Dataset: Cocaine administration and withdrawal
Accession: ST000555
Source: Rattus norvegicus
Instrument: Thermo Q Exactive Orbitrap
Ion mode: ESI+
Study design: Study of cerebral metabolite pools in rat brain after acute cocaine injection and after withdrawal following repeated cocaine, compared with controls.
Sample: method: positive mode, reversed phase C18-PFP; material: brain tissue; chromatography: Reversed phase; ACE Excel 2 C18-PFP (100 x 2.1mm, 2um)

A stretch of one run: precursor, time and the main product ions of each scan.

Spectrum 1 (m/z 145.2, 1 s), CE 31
ProductMz;Abundance
85.2;100
127.1;55
86.2;7
99.2;5
103.1;5

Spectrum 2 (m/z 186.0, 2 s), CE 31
ProductMz;Abundance
170.0;100
167.1;60
169.1;51
110.1;42
168.1;29
142.9;19
157.1;14
120.0;12
123.2;11
139.2;11
104.2;11
151.1;10
95.1;10
77.1;7
140.1;5
158.1;5
149.1;5
153.1;5
111.2;5
126.1;4

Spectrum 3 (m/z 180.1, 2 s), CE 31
ProductMz;Abundance
163.1;100
134.1;71
133.2;59
162.0;36
152.1;17
135.2;16
138.2;14
161.1;9
151.0;7
132.1;6

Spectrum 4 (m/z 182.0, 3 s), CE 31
ProductMz;Abundance
134.1;100
133.2;51
135.1;44
164.1;23
163.3;15
138.2;11
154.1;9
136.1;5
165.1;5

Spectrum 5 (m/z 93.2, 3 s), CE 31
ProductMz;Abundance
75.1;100
57.1;10

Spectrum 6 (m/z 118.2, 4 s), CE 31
ProductMz;Abundance
72.2;100
100.1;33
101.2;11
90.1;10
118.1;9
99.2;7
71.3;6
75.1;6
59.3;4

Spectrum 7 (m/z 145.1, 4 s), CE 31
ProductMz;Abundance
85.1;100
127.1;58
99.1;7
86.1;6
103.2;5

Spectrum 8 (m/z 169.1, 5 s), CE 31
ProductMz;Abundance
151.1;100
141.1;43
150.2;15
123.1;14
109.2;8
140.3;6
107.1;6
152.1;5

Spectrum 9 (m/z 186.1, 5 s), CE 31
ProductMz;Abundance
170.1;100
167.1;54
169.1;53
110.1;41
168.3;38
142.9;19
157.1;16
139.2;14
120.1;14
123.1;12
104.0;9
95.1;8
140.1;8
151.2;7
158.2;7
77.1;6
111.2;5
149.1;5

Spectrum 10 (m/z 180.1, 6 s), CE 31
ProductMz;Abundance
163.1;100
134.1;75
133.1;57
162.1;44
135.1;19
152.1;18
138.2;16
161.2;13
151.0;8
132.3;5

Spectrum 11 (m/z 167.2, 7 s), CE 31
ProductMz;Abundance
121.1;100
149.0;76
139.1;40
150.1;27
120.2;22
123.1;22
138.1;17
107.1;14
125.2;12
140.2;11
105.1;10
126.1;10
148.3;10
122.4;8
124.1;7
109.2;6
134.9;6
111.2;4
97.2;4

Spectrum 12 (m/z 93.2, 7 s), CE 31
ProductMz;Abundance
75.1;100
57.1;15

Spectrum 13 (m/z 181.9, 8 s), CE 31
ProductMz;Abundance
134.1;100
133.1;52
135.1;39
164.0;21
163.1;13
138.2;11
154.1;8
136.1;8
165.0;4

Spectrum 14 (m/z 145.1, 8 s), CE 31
ProductMz;Abundance
85.1;100
127.1;54
86.2;6
99.1;5
103.1;5

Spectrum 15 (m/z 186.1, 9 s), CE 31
ProductMz;Abundance
170.0;100
167.1;55
169.1;51
110.1;41
168.2;35
143.0;19
157.1;18
123.1;13
139.1;12
120.1;11
95.0;11
104.1;9
151.1;9
140.2;8
111.2;6
77.1;6
158.2;6

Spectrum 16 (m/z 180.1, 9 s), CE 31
ProductMz;Abundance
163.1;100
134.1;67
133.1;56
162.0;46
152.2;23
135.1;20
138.2;17
161.0;13
151.0;12
132.0;7
105.1;7
123.2;4

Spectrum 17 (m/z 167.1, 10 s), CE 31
ProductMz;Abundance
121.1;100
149.1;91
120.0;51
139.1;45
138.1;30
148.1;28
123.1;19
107.1;13
124.4;13
125.2;10
150.1;10
105.1;9
135.1;7
111.3;6
136.1;6
140.1;5
130.2;5
122.2;5
109.2;5
81.3;5
108.4;4

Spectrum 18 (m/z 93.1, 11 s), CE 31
ProductMz;Abundance
75.2;100
57.2;13

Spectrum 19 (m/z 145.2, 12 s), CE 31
ProductMz;Abundance
85.1;100
127.1;55
86.1;6
99.1;5
103.1;4

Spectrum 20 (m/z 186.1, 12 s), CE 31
ProductMz;Abundance
170.0;100
169.1;66
167.1;59
110.1;49
168.3;42
123.2;17
157.1;17
120.1;14
143.0;13
139.2;13
151.1;11
104.1;10
140.1;9
95.2;9
77.2;8
111.1;7
158.2;6
149.2;6

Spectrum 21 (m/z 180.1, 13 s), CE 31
ProductMz;Abundance
163.1;100
134.1;64
133.1;44
162.1;35
152.1;17
135.2;15
138.2;14
161.2;11
151.0;11
132.1;4

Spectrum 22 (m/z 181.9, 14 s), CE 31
ProductMz;Abundance
134.1;100
133.1;52
135.1;44
164.0;24
163.1;13
154.2;10
138.2;8
136.1;7
153.1;4

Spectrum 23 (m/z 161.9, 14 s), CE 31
ProductMz;Abundance
144.0;100
143.1;63
145.1;36
119.1;27
132.1;23
133.2;20
87.2;20
116.2;18
134.2;17
117.1;17
115.2;16
113.1;11
130.1;11
129.1;9
73.0;9
101.1;9
118.1;9
97.1;8
146.1;7
125.0;7
131.1;7
114.5;6

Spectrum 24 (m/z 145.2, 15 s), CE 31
ProductMz;Abundance
85.2;100
127.1;56
86.2;6
103.1;5
99.2;4

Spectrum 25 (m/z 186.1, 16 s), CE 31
ProductMz;Abundance
170.0;100
167.1;52
110.1;50
169.1;49
168.2;35
142.9;19
157.1;15
139.1;14
123.2;13
120.0;13
104.1;11
151.2;10
95.1;10
140.1;7
77.1;6
158.2;6
149.2;6
111.2;6
126.2;4

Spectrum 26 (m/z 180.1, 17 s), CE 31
ProductMz;Abundance
163.1;100
134.1;54
133.2;51
162.2;49
152.1;23
161.2;16
135.1;16
138.2;15
151.0;13
132.1;6
105.1;5

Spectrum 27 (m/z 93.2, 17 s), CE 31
ProductMz;Abundance
75.1;100
57.1;11

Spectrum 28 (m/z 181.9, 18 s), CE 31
ProductMz;Abundance
134.2;100
133.1;51
135.1;45
164.0;21
163.3;15
154.1;10
138.2;8
136.1;6

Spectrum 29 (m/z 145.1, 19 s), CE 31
ProductMz;Abundance
85.2;100
127.1;53
86.1;6
99.2;6
103.1;5

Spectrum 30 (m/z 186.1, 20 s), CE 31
ProductMz;Abundance
170.1;100
167.1;57
169.1;50
110.1;41
168.1;26
143.0;17
157.1;14
120.0;13
139.1;12
123.1;11
104.1;9
95.1;8
151.2;7
158.1;7
77.2;6
140.1;6
149.1;5
111.1;5
138.1;4
153.2;4

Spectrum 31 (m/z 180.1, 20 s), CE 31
ProductMz;Abundance
163.1;100
134.1;81
133.2;63
162.1;44
138.2;18
135.1;17
152.1;17
161.1;12
132.3;9
151.0;8
145.1;5

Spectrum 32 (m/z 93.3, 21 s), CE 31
ProductMz;Abundance
75.1;100
57.2;12

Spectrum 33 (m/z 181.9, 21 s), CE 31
ProductMz;Abundance
134.1;100
133.2;48
135.1;45
164.0;24
138.2;10
163.1;10
154.1;9
136.1;7
153.1;4
165.1;4

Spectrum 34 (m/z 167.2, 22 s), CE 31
ProductMz;Abundance
121.1;100
149.1;89
139.1;44
120.2;31
150.2;24
125.2;16
123.2;15
107.1;14
140.1;14
148.2;12
138.2;12
105.1;11
135.1;11
124.2;10
122.3;9
126.1;9
94.9;8
111.1;7
109.2;6
81.3;5
136.2;4
131.3;4

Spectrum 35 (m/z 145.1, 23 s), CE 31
ProductMz;Abundance
85.1;100
127.1;52
86.1;6
103.2;5
99.1;5

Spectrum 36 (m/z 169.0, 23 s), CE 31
ProductMz;Abundance
151.2;100
141.1;44
150.3;19
123.1;14
109.1;8
107.3;8
152.1;6
140.1;6

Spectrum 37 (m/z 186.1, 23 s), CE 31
ProductMz;Abundance
170.0;100
167.1;62
169.1;49
110.1;41
168.2;40
139.1;15
157.1;15
143.0;14
120.0;13
104.2;9
95.1;9
123.2;8
151.2;8
77.1;7
149.1;7
140.1;7
111.2;6
158.1;5

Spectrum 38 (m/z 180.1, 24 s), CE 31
ProductMz;Abundance
163.1;100
134.1;68
133.1;57
162.1;44
138.1;18
152.1;17
135.2;16
161.1;13
151.0;11
132.1;6
164.2;4

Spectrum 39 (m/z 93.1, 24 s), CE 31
ProductMz;Abundance
75.2;100
57.2;9

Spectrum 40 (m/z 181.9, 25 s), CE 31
ProductMz;Abundance
134.2;100
133.1;45
135.1;40
164.0;19
138.2;12
154.1;11
163.1;10
136.1;5

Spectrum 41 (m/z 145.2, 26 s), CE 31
ProductMz;Abundance
85.1;100
127.1;54
86.1;7
99.1;5
103.1;5

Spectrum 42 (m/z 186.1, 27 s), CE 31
ProductMz;Abundance
170.0;100
167.1;57
169.0;53
110.1;44
168.1;30
142.9;17
157.1;16
139.1;13
120.1;12
104.1;12
123.1;11
95.1;9
158.1;8
140.2;8
77.1;7
151.2;7
111.2;5
149.1;5
153.1;4

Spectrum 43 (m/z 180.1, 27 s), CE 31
ProductMz;Abundance
163.0;100
134.1;55
133.1;48
162.0;39
152.1;24
138.2;18
135.2;15
161.1;14
151.1;11
132.3;8
145.1;6
105.2;4
164.2;4

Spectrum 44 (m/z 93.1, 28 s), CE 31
ProductMz;Abundance
75.1;100
57.1;13

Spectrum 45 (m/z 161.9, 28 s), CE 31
ProductMz;Abundance
144.1;100
143.1;46
145.1;37
119.2;26
115.0;24
132.0;24
130.0;22
117.1;20
87.1;20
133.1;18
134.1;14
116.1;13
118.2;9
131.0;7
105.0;7
97.0;7
146.0;6
129.0;6
101.1;6
113.0;6
153.7;5
86.3;5

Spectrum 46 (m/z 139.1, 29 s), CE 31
ProductMz;Abundance
121.1;100
83.1;10
95.1;8
81.1;4

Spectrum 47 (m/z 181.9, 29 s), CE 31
ProductMz;Abundance
134.1;100
133.1;50
135.1;46
164.0;21
138.2;13
163.1;12
154.1;9
136.1;7
153.1;5

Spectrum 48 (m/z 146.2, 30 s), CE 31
ProductMz;Abundance
129.2;100
72.1;46
75.1;23
85.1;18
112.2;13
127.1;10
136.7;5
128.3;5

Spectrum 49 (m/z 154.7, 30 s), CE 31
ProductMz;Abundance
136.0;100
137.1;85
109.2;41
110.2;18
127.2;16
95.1;16
126.2;13
108.1;11
145.6;10
112.2;8
93.1;8
111.2;8
123.2;7
97.2;5
138.2;5
119.0;4
122.3;4
96.2;4
83.2;4

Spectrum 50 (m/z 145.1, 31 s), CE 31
ProductMz;Abundance
85.1;100
127.1;60
136.7;9
86.2;7
99.2;5
103.2;5

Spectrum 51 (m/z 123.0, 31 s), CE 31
ProductMz;Abundance
81.1;100
95.1;72
105.1;46
79.1;34
94.0;30
57.2;25
67.2;23
114.5;18
123.2;12
104.1;10
106.1;7
100.0;6
63.2;6

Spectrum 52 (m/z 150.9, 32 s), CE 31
ProductMz;Abundance
133.0;100
107.1;23
132.0;22
123.2;16
109.2;16
126.7;9

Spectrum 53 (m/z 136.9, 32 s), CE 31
ProductMz;Abundance
118.0;100
119.0;36
95.2;27
109.2;23
108.1;21
117.3;17
93.1;13
81.2;12
91.1;9
127.9;8
107.2;6
90.2;5
100.2;4
104.0;4

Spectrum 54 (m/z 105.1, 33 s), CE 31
ProductMz;Abundance
87.2;100

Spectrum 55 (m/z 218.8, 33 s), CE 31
ProductMz;Abundance
200.9;100
218.9;6

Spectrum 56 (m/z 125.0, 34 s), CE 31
ProductMz;Abundance
115.2;100
85.1;30
97.1;15
108.1;14
101.7;12
98.2;11
107.2;10
96.1;10
81.2;9
84.1;7
82.0;5
69.1;5
79.2;4

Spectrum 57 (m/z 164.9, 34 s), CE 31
ProductMz;Abundance
146.0;100
147.0;93
131.9;80
118.0;41
134.1;37
136.0;24
121.1;20
133.0;20
123.2;17
137.1;16
119.1;11
165.1;10
117.1;10
135.0;8
122.1;8
107.2;8
108.1;7
120.1;5
148.0;4
129.1;4
150.0;4

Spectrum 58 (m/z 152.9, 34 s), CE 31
ProductMz;Abundance
135.0;100
143.6;59
109.1;22
125.1;15
134.1;14
95.1;12
108.1;11
124.1;11
136.1;10
107.2;10
144.2;9
121.0;8
110.2;6
93.2;6
97.2;4

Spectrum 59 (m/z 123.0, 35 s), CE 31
ProductMz;Abundance
81.1;100
95.1;47
94.2;30
123.1;29
105.1;28
57.1;27
114.5;23
79.0;20
104.3;20
67.2;17
103.2;16
106.7;13
108.3;12
82.2;9
93.1;8
100.3;8
99.6;6
96.3;6
101.6;4
60.2;4

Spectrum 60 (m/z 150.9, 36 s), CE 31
ProductMz;Abundance
133.0;100
107.2;30
132.0;28
123.1;24
109.1;23
127.0;12
134.1;5

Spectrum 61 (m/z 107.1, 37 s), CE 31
ProductMz;Abundance
89.1;100
87.0;13
88.2;13
107.0;12
79.2;8

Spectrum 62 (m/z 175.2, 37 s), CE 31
ProductMz;Abundance
158.1;100
157.1;79
60.1;54
116.2;52
130.1;41
112.2;6
70.2;6

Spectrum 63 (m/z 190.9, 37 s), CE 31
ProductMz;Abundance
123.1;100
